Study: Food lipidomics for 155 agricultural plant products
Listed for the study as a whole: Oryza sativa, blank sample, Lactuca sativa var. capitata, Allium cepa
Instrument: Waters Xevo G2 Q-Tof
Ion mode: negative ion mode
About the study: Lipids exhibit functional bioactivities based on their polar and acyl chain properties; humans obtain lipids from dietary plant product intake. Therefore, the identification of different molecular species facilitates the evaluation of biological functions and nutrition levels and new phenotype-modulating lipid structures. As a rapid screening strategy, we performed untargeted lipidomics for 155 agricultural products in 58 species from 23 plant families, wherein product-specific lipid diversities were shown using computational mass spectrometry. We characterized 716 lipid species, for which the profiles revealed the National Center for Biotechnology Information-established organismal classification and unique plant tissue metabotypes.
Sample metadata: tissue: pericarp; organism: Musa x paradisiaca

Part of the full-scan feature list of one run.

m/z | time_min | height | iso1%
164.832 | 12.92 | 3.6e2 | -
322.718 | 12.92 | 6.4e2 | -
142.881 | 12.92 | 4.1e2 | -
136.048 | 12.92 | 2.0e2 | -
189.858 | 12.93 | 4.5e2 | -
257.824 | 12.93 | 3.4e2 | -
162.836 | 12.93 | 2.9e2 | -
195.813 | 12.93 | 4.8e2 | -
144.882 | 12.94 | 5.6e2 | -
158.973 | 12.94 | 2.8e2 | -
121.039 | 12.95 | 4.6e2 | -
174.956 | 12.95 | 8.0e2 | -
693.450 | 12.95 | 5.1e2 | -
696.464 | 12.95 | 2.7e2 | -
141.867 | 12.96 | 2.4e2 | -
699.504 | 12.97 | 2.3e2 | -
210.945 | 12.97 | 6.9e2 | -
162.840 | 12.98 | 5.4e2 | -
130.966 | 12.98 | 2.7e2 | -
696.472 | 12.98 | 2.3e2 | -
120.057 | 12.98 | 1.8e2 | -
174.956 | 12.99 | 6.8e2 | -
669.459 | 12.99 | 5.1e2 | -
695.457 | 13.00 | 3.9e2 | -
134.863 | 13.01 | 3.3e2 | -
324.707 | 13.01 | 3.0e2 | -
134.033 | 13.01 | 3.0e2 | -
121.040 | 13.01 | 2.8e2 | -
324.715 | 13.02 | 3.6e2 | -
693.447 | 13.02 | 2.6e2 | -
146.966 | 13.03 | 6.0e2 | -
148.053 | 13.03 | 4.7e2 | -
132.865 | 13.03 | 2.4e2 | -
100.933 | 13.03 | 4.2e2 | -
671.462 | 13.04 | 5.6e2 | -
130.964 | 13.04 | 5.1e2 | -
261.896 | 13.04 | 1.9e2 | -
322.712 | 13.04 | 6.6e2 | -
182.838 | 13.04 | 4.8e2 | -
141.868 | 13.04 | 2.2e2 | -
162.843 | 13.05 | 3.9e2 | -
187.863 | 13.05 | 4.5e2 | -
142.882 | 13.05 | 3.5e2 | -
164.838 | 13.06 | 2.6e2 | -
226.898 | 13.07 | 2.1e2 | -
189.859 | 13.07 | 3.8e2 | -
182.834 | 13.07 | 2.2e2 | -
146.962 | 13.08 | 3.7e2 | -
257.815 | 13.08 | 2.3e2 | -
255.823 | 13.08 | 1.8e2 | -
304.917 | 13.09 | 3.8e2 | -
123.056 | 13.09 | 1.8e2 | -
180.922 | 13.09 | 3.1e2 | -
430.632 | 13.09 | 2.0e2 | -
146.967 | 13.10 | 7.0e2 | -
221.840 | 13.10 | 4.4e2 | -
164.833 | 13.10 | 2.5e2 | -
672.466 | 13.10 | 3.3e2 | -
121.041 | 13.11 | 3.4e2 | -
324.711 | 13.11 | 4.6e2 | -
148.050 | 13.12 | 3.3e2 | -
144.885 | 13.12 | 2.4e2 | -
164.835 | 13.12 | 2.0e2 | -
143.864 | 13.13 | 3.6e2 | -
324.717 | 13.13 | 2.4e2 | -
182.838 | 13.13 | 2.2e2 | -
187.861 | 13.14 | 5.0e2 | -
669.446 | 13.14 | 3.5e2 | -
304.920 | 13.14 | 2.0e2 | -
320.716 | 13.14 | 5.8e2 | -
210.946 | 13.14 | 3.9e2 | -
146.964 | 13.14 | 3.8e2 | -
162.843 | 13.15 | 4.2e2 | -
134.035 | 13.15 | 2.3e2 | -
261.893 | 13.15 | 2.9e2 | -
670.456 | 13.17 | 3.9e2 | -
180.924 | 13.17 | 2.8e2 | -
148.046 | 13.17 | 2.2e2 | -
141.866 | 13.17 | 2.2e2 | -
106.040 | 13.17 | 2.2e2 | -
120.058 | 13.17 | 2.2e2 | -
148.053 | 13.17 | 1.9e2 | -
136.861 | 13.17 | 1.8e2 | -
141.870 | 13.19 | 4.0e2 | -
669.440 | 13.19 | 4.4e2 | -
143.866 | 13.19 | 4.0e2 | -
324.708 | 13.19 | 2.6e2 | -
121.039 | 13.20 | 5.7e2 | -
162.840 | 13.21 | 5.1e2 | -
221.840 | 13.21 | 5.8e2 | -
182.917 | 13.21 | 2.6e2 | -
189.855 | 13.21 | 2.5e2 | -
170.883 | 13.22 | 2.1e2 | -
164.835 | 13.22 | 3.2e2 | -
276.734 | 13.22 | 1.8e2 | -
174.959 | 13.22 | 7.5e2 | -
178.978 | 13.23 | 3.0e2 | -
142.041 | 13.23 | 4.5e2 | -
144.882 | 13.24 | 4.2e2 | -
121.043 | 13.24 | 2.6e2 | -
221.844 | 13.25 | 4.4e2 | -
180.925 | 13.25 | 3.4e2 | -
195.905 | 13.25 | 2.8e2 | -
693.464 | 13.25 | 1.9e2 | -
136.053 | 13.25 | 1.8e2 | -
669.439 | 13.25 | 2.2e2 | -
322.715 | 13.26 | 6.7e2 | -
214.878 | 13.26 | 2.6e2 | -
142.884 | 13.26 | 2.5e2 | -
324.715 | 13.26 | 2.5e2 | -
148.052 | 13.26 | 2.2e2 | -
146.965 | 13.27 | 4.1e2 | -
206.970 | 13.27 | 3.0e2 | -
671.463 | 13.27 | 2.5e2 | -
180.920 | 13.28 | 3.8e2 | -
141.867 | 13.28 | 4.4e2 | -
303.938 | 13.28 | 1.9e2 | -
134.038 | 13.29 | 5.2e2 | -
324.705 | 13.29 | 3.5e2 | -
182.921 | 13.31 | 4.5e2 | -
318.725 | 13.31 | 3.0e2 | -
261.893 | 13.31 | 2.4e2 | -
143.866 | 13.32 | 4.9e2 | -
107.025 | 13.32 | 2.9e2 | -
257.818 | 13.32 | 3.6e2 | -
142.884 | 13.32 | 2.4e2 | -
162.839 | 13.33 | 5.8e2 | -
197.810 | 13.33 | 3.8e2 | -
255.822 | 13.33 | 3.3e2 | -
141.024 | 13.33 | 3.4e2 | -
276.745 | 13.33 | 3.0e2 | -
187.863 | 13.34 | 5.6e2 | -
144.886 | 13.34 | 2.5e2 | -
164.840 | 13.34 | 2.1e2 | -
162.840 | 13.34 | 4.5e2 | -
214.880 | 13.34 | 2.1e2 | -
210.951 | 13.35 | 8.1e2 | -
168.888 | 13.35 | 7.7e2 | -
180.923 | 13.35 | 4.3e2 | -
143.866 | 13.35 | 2.9e2 | -
123.058 | 13.35 | 2.6e2 | -
141.872 | 13.36 | 3.0e2 | -
669.436 | 13.37 | 2.0e2 | 50
189.859 | 13.37 | 7.3e2 | -
160.843 | 13.37 | 5.5e2 | -
142.882 | 13.37 | 4.4e2 | -
109.041 | 13.38 | 7.6e2 | -
106.041 | 13.38 | 2.3e2 | -
141.867 | 13.39 | 5.0e2 | -
276.739 | 13.39 | 2.7e2 | -
121.044 | 13.39 | 2.0e2 | -
257.819 | 13.39 | 4.0e2 | -
195.813 | 13.39 | 2.7e2 | -
324.715 | 13.39 | 3.5e2 | -
197.808 | 13.40 | 4.9e2 | -
144.881 | 13.40 | 3.5e2 | -
160.848 | 13.40 | 2.8e2 | -
197.810 | 13.40 | 5.9e2 | -
180.920 | 13.41 | 6.7e2 | -
189.860 | 13.41 | 3.9e2 | -
671.460 | 13.41 | 3.3e2 | -
160.838 | 13.41 | 3.1e2 | -
143.869 | 13.41 | 2.9e2 | -
142.883 | 13.42 | 2.7e2 | -
178.979 | 13.42 | 2.2e2 | -
187.859 | 13.42 | 7.3e2 | -
136.864 | 13.42 | 3.3e2 | -
219.838 | 13.42 | 2.4e2 | -
318.712 | 13.42 | 2.0e2 | -
261.889 | 13.42 | 1.9e2 | -
182.923 | 13.43 | 5.4e2 | -
146.967 | 13.43 | 5.0e2 | -
320.713 | 13.43 | 4.8e2 | -
195.811 | 13.43 | 3.7e2 | -
221.843 | 13.43 | 5.3e2 | -
134.042 | 13.43 | 2.6e2 | -
166.908 | 13.43 | 2.3e2 | -
184.919 | 13.44 | 1.8e2 | -
276.744 | 13.45 | 3.1e2 | -
102.949 | 13.45 | 2.9e2 | -
256.958 | 13.45 | 2.0e2 | -
189.860 | 13.45 | 3.8e2 | -
182.840 | 13.45 | 2.4e2 | -
121.040 | 13.45 | 1.9e2 | -
130.039 | 13.46 | 2.4e2 | -
182.918 | 13.46 | 4.8e2 | -
136.043 | 13.46 | 3.3e2 | -
180.840 | 13.47 | 6.9e2 | -
187.861 | 13.47 | 5.7e2 | -
214.880 | 13.47 | 3.7e2 | -
136.866 | 13.47 | 3.7e2 | -
243.899 | 13.47 | 3.1e2 | -
341.051 | 13.47 | 2.0e2 | -
219.846 | 13.47 | 7.1e2 | -
136.053 | 13.47 | 2.2e2 | -
144.884 | 13.48 | 3.5e2 | -
322.716 | 13.48 | 4.9e2 | -
143.864 | 13.48 | 2.6e2 | -
221.841 | 13.49 | 4.2e2 | -
320.718 | 13.49 | 4.6e2 | -
141.869 | 13.49 | 3.9e2 | -
168.886 | 13.50 | 2.7e2 | -
180.925 | 13.50 | 6.4e2 | -
278.739 | 13.50 | 2.9e2 | -
146.965 | 13.50 | 1.9e2 | -
318.721 | 13.50 | 1.9e2 | -
669.448 | 13.50 | 2.4e2 | -
137.012 | 13.50 | 1.8e2 | -
162.838 | 13.51 | 4.7e2 | -
160.840 | 13.51 | 4.8e2 | -
137.007 | 13.51 | 3.3e2 | -
123.058 | 13.51 | 3.1e2 | -
160.844 | 13.52 | 6.2e2 | -
197.812 | 13.52 | 3.6e2 | -
324.710 | 13.52 | 2.2e2 | -
276.742 | 13.53 | 2.7e2 | -
195.810 | 13.53 | 4.1e2 | -
164.838 | 13.53 | 3.3e2 | -
232.765 | 13.53 | 3.3e2 | -
278.743 | 13.54 | 2.1e2 | -
236.760 | 13.54 | 1.8e2 | -
219.847 | 13.55 | 7.1e2 | -
221.844 | 13.55 | 3.6e2 | -
178.981 | 13.55 | 2.8e2 | -
121.041 | 13.56 | 2.2e2 | -
166.910 | 13.56 | 2.1e2 | -
210.952 | 13.56 | 5.9e2 | -
257.820 | 13.56 | 2.9e2 | -
182.921 | 13.57 | 5.3e2 | -
142.881 | 13.57 | 3.5e2 | -
106.041 | 13.57 | 3.1e2 | -
141.866 | 13.58 | 7.4e2 | -
162.842 | 13.58 | 5.0e2 | -
324.715 | 13.58 | 2.0e2 | -
144.883 | 13.58 | 3.8e2 | -
168.886 | 13.59 | 3.7e2 | -
143.866 | 13.59 | 3.5e2 | -
214.878 | 13.59 | 3.1e2 | -
142.886 | 13.59 | 2.8e2 | -
121.044 | 13.60 | 2.4e2 | -
219.844 | 13.60 | 5.4e2 | -
189.857 | 13.60 | 5.1e2 | -
141.871 | 13.60 | 4.2e2 | -
123.056 | 13.61 | 3.7e2 | -
136.863 | 13.61 | 4.0e2 | -
107.025 | 13.61 | 3.8e2 | -
121.038 | 13.62 | 4.0e2 | -
180.921 | 13.62 | 4.0e2 | -
278.736 | 13.62 | 3.7e2 | -
199.806 | 13.63 | 2.5e2 | -
276.742 | 13.63 | 5.8e2 | -
168.888 | 13.63 | 4.1e2 | -
197.810 | 13.64 | 5.7e2 | -
189.862 | 13.64 | 4.1e2 | -
214.885 | 13.64 | 3.0e2 | -
106.037 | 13.64 | 2.8e2 | -
257.818 | 13.64 | 1.9e2 | -
232.765 | 13.64 | 3.5e2 | -
318.720 | 13.64 | 2.4e2 | -
210.952 | 13.65 | 5.2e2 | -
144.883 | 13.65 | 2.9e2 | -
295.043 | 13.65 | 1.8e2 | -
195.812 | 13.66 | 4.0e2 | -
137.012 | 13.67 | 3.2e2 | -
221.844 | 13.67 | 4.9e2 | -
255.823 | 13.67 | 4.3e2 | -
109.044 | 13.68 | 4.7e2 | -
320.717 | 13.68 | 3.9e2 | -
214.878 | 13.68 | 3.2e2 | -
136.054 | 13.68 | 2.3e2 | -
199.809 | 13.68 | 3.7e2 | -
206.973 | 13.68 | 3.4e2 | -
234.761 | 13.68 | 2.6e2 | -
219.845 | 13.69 | 5.9e2 | -
144.876 | 13.69 | 2.3e2 | -
115.031 | 13.69 | 1.8e2 | -
160.843 | 13.70 | 3.9e2 | -
178.978 | 13.70 | 3.0e2 | -
134.866 | 13.70 | 7.8e2 | -
146.938 | 13.70 | 3.4e2 | -
142.883 | 13.70 | 2.4e2 | -
168.894 | 13.71 | 3.8e2 | -
195.811 | 13.71 | 4.6e2 | -
180.973 | 13.71 | 4.5e2 | -
256.958 | 13.72 | 2.1e2 | -
197.806 | 13.72 | 4.7e2 | -
189.861 | 13.72 | 3.8e2 | -
121.039 | 13.72 | 2.5e2 | -
141.868 | 13.73 | 3.7e2 | -
102.946 | 13.73 | 3.5e2 | -
255.824 | 13.73 | 2.3e2 | -
133.042 | 13.73 | 2.2e2 | -
142.878 | 13.73 | 2.2e2 | -
107.026 | 13.74 | 2.5e2 | -
144.886 | 13.74 | 2.0e2 | -
278.734 | 13.74 | 1.9e2 | -
136.051 | 13.74 | 2.2e2 | -
322.715 | 13.75 | 4.4e2 | -
143.865 | 13.75 | 2.8e2 | -
219.843 | 13.75 | 6.2e2 | -
232.767 | 13.75 | 3.1e2 | -
136.865 | 13.75 | 3.5e2 | -
210.948 | 13.76 | 5.2e2 | -
221.844 | 13.76 | 2.9e2 | -
180.922 | 13.76 | 5.5e2 | -
137.012 | 13.77 | 3.2e2 | -
168.888 | 13.77 | 3.1e2 | -
199.807 | 13.77 | 3.0e2 | -
174.955 | 13.77 | 2.4e2 | -
169.881 | 13.78 | 3.3e2 | -
125.871 | 13.78 | 2.0e2 | -
216.875 | 13.78 | 2.1e2 | -
163.909 | 13.79 | 2.2e2 | -
123.056 | 13.79 | 2.0e2 | -
320.713 | 13.79 | 3.7e2 | -
276.730 | 13.79 | 1.8e2 | -
162.835 | 13.80 | 5.6e2 | -
186.856 | 13.80 | 2.8e2 | -
189.858 | 13.80 | 4.5e2 | -
144.879 | 13.81 | 5.9e2 | -
195.812 | 13.81 | 5.4e2 | -
178.978 | 13.81 | 3.6e2 | -
136.864 | 13.81 | 2.6e2 | -
132.866 | 13.82 | 5.7e2 | -
671.462 | 13.82 | 2.0e2 | -
234.759 | 13.82 | 2.0e2 | -
182.923 | 13.83 | 4.5e2 | -
278.739 | 13.83 | 3.5e2 | -
223.801 | 13.83 | 2.0e2 | -
324.715 | 13.83 | 3.5e2 | -
130.043 | 13.83 | 1.9e2 | -
160.840 | 13.84 | 5.4e2 | -
142.885 | 13.84 | 5.3e2 | -
107.023 | 13.84 | 3.0e2 | -
320.718 | 13.84 | 3.8e2 | -
206.975 | 13.84 | 2.7e2 | -
256.953 | 13.84 | 2.1e2 | -
132.869 | 13.85 | 6.5e2 | -
189.862 | 13.85 | 3.3e2 | -
121.040 | 13.85 | 2.8e2 | -
178.975 | 13.85 | 2.2e2 | -
141.865 | 13.87 | 7.1e2 | -
141.021 | 13.87 | 5.2e2 | -
184.951 | 13.87 | 3.4e2 | -
182.923 | 13.88 | 6.5e2 | -
162.839 | 13.88 | 5.3e2 | -
136.863 | 13.88 | 4.5e2 | -
182.956 | 13.88 | 2.0e2 | -
221.836 | 13.88 | 2.6e2 | -
180.924 | 13.88 | 5.8e2 | -
295.041 | 13.88 | 2.7e2 | -
197.811 | 13.89 | 5.2e2 | -
276.738 | 13.90 | 4.1e2 | -
257.820 | 13.91 | 2.7e2 | -
143.865 | 13.91 | 2.7e2 | -
121.042 | 13.91 | 2.2e2 | -
136.053 | 13.91 | 2.5e2 | -
195.808 | 13.92 | 4.4e2 | -
148.051 | 13.92 | 2.8e2 | -
180.921 | 13.92 | 3.7e2 | -
255.822 | 13.93 | 3.2e2 | -
121.040 | 13.93 | 2.5e2 | -
164.833 | 13.93 | 1.8e2 | -
132.868 | 13.93 | 6.2e2 | -
168.888 | 13.93 | 3.1e2 | -
318.717 | 13.93 | 2.8e2 | -
146.937 | 13.93 | 2.4e2 | -
130.042 | 13.93 | 2.3e2 | -
278.734 | 13.95 | 3.0e2 | -
160.843 | 13.95 | 6.1e2 | -
180.924 | 13.95 | 4.9e2 | -
136.052 | 13.95 | 3.5e2 | -
221.841 | 13.96 | 7.3e2 | -
195.812 | 13.96 | 3.9e2 | -
116.026 | 13.96 | 1.8e2 | -
232.763 | 13.96 | 3.0e2 | -
166.906 | 13.96 | 2.0e2 | -
182.956 | 13.96 | 2.0e2 | -
219.843 | 13.96 | 6.6e2 | -
320.721 | 13.97 | 3.9e2 | -
142.884 | 13.97 | 3.2e2 | -
341.050 | 13.97 | 2.2e2 | -
168.888 | 13.97 | 4.3e2 | -
106.041 | 13.98 | 4.1e2 | -
243.897 | 13.98 | 1.8e2 | -
226.902 | 13.98 | 3.5e2 | -
125.873 | 13.98 | 2.1e2 | -
197.809 | 13.99 | 7.4e2 | -
189.860 | 13.99 | 4.0e2 | -
162.985 | 13.99 | 2.4e2 | -
184.917 | 13.99 | 2.1e2 | -
107.023 | 13.99 | 2.1e2 | -
322.715 | 14.00 | 3.7e2 | -
182.835 | 14.00 | 1.8e2 | -
182.919 | 14.02 | 5.8e2 | -
189.856 | 14.02 | 5.3e2 | -
206.973 | 14.02 | 3.7e2 | -
214.882 | 14.02 | 3.2e2 | -
195.810 | 14.02 | 5.3e2 | -
143.864 | 14.02 | 3.7e2 | -
